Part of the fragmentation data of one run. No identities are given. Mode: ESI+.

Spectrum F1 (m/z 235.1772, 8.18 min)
235.179;100% 86.097;14% 176.149;5% 193.101;5%

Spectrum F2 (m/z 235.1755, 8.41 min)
86.096;100% 121.102;41% 194.926;33% 176.082;33%

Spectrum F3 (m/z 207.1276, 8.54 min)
165.116;100% 166.098;44% 124.090;35% 148.084;27% 124.072;20% 164.100;16% 189.053;12%

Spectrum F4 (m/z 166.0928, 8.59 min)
124.086;100% 125.093;42% 125.072;36% 123.091;23% 148.088;20% 109.134;6%

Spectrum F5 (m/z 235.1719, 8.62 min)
86.096;100% 193.084;30%

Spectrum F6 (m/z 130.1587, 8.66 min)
130.160;100% 99.045;5%

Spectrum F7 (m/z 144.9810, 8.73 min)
121.967;100% 144.983;61% 104.045;14% 103.955;14% 103.040;9% 103.053;8% 85.044;7% 102.073;6% 128.072;6% 129.028;3%

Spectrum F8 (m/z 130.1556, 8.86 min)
130.160;100% 130.060;27% 130.086;6%

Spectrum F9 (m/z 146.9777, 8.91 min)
123.965;100% 146.980;99% 104.041;28% 130.023;21% 130.098;8%

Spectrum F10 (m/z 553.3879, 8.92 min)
553.395;100% 133.089;29% 550.626;27% 551.358;22% 125.072;15% 163.055;14% 147.054;14% 166.100;12% 425.197;12% 387.072;11%

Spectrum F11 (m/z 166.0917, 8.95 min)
124.087;100% 125.089;36% 125.069;25% 148.088;13% 126.078;11% 120.077;8%

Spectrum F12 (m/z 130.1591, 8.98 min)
130.160;100% 130.094;14% 130.129;12% 130.027;6% 130.053;3%

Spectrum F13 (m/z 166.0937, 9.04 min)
166.097;100% 124.087;22% 125.099;3% 151.007;2% 122.079;2% 124.036;2% 124.046;2% 85.038;2% 147.096;1%

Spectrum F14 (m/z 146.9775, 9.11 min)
123.965;100% 146.976;41% 103.053;27% 104.045;21% 82.942;12%

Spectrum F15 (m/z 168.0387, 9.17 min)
168.037;100% 151.009;42% 152.002;29% 125.083;26% 126.081;16% 150.062;14%

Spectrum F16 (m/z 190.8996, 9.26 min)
172.125;100% 147.044;82% 104.005;75% 150.069;71% 167.939;65% 148.069;55% 176.111;17%

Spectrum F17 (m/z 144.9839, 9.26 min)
144.981;100% 121.967;55% 104.045;24% 103.955;23% 122.976;9% 131.960;5%

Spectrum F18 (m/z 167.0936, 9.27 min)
124.086;100% 167.095;37% 125.077;20% 82.027;14% 123.117;11% 84.044;10% 122.086;10% 126.073;10% 150.047;7%

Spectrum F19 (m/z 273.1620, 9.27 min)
167.109;100% 190.907;94% 271.198;80% 232.956;74% 230.118;72% 271.220;71% 215.120;68% 230.137;66% 271.160;66% 255.200;51%

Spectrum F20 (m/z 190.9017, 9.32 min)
151.095;100% 190.899;100% 173.066;91% 174.090;76% 131.059;67% 173.022;60%

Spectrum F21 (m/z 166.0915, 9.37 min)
124.086;100% 125.071;22% 151.011;14% 124.037;11% 148.083;10% 151.089;5%

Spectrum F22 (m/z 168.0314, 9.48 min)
151.011;100% 152.008;80% 125.087;50% 97.071;43% 149.076;42% 166.103;42% 111.034;36% 127.073;29% 152.057;24%

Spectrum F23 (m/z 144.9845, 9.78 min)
144.983;100% 121.965;63% 131.962;11% 104.070;7% 117.975;6% 104.047;5% 103.957;4%

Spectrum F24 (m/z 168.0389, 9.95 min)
152.006;100% 151.007;86% 168.037;63% 126.089;31% 125.076;25%

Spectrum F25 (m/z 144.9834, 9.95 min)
144.981;100% 121.965;78% 123.966;17% 122.967;13% 103.956;7% 131.958;5%

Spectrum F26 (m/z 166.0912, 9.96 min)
124.087;100% 125.096;16% 125.066;14% 150.068;13% 107.056;9% 130.065;4% 124.121;4% 151.005;4%

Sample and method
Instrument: maXis
Sample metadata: run type: blank
Title: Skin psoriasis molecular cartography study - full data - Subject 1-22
